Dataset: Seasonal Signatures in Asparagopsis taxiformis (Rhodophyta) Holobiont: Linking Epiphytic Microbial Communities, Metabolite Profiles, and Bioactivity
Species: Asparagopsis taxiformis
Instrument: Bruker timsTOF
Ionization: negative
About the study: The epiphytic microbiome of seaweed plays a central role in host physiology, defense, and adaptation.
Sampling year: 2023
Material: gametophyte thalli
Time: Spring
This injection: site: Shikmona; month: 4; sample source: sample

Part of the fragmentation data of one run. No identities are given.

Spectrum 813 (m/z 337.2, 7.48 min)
101.1 , 267 / 337.2 , 1000 / 337.2 , 171

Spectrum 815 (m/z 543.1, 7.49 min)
126.9 , 845 / 433.2 , 524 / 469.1 , 500 / 505.1 , 726 / 507.1 , 1000 / 543.1 , 464

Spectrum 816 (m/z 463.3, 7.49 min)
227.2 , 1000 / 228.2 , 335 / 253.1 , 229

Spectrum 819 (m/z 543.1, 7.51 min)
126.9 , 490 / 339.2 , 449 / 434.2 , 377 / 435.1 , 531 / 469.1 , 582 / 471.1 , 735 / 505.1 , 725 / 507.1 , 714 / 509.1 , 449 / 543.1 , 1000

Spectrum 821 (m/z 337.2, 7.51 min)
209.2 , 547 / 337.2 , 500 / 337.2 , 1000

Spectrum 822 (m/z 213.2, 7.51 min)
213.2 , 1000

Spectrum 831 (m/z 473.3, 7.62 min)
471.7 , 120 / 473.3 , 1000

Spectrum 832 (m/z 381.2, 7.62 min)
381.2 , 1000

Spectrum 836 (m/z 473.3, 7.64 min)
219.1 , 102 / 383.2 , 102 / 460.5 , 131 / 473.3 , 1000

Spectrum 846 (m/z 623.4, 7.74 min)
126.9 , 800 / 179.1 , 569 / 443.3 , 1000 / 444.4 , 213 / 445.4 , 218

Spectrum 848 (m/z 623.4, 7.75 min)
126.9 , 268 / 179.1 , 153 / 443.4 , 1000 / 444.4 , 217

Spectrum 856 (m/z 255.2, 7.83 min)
255.2 , 1000
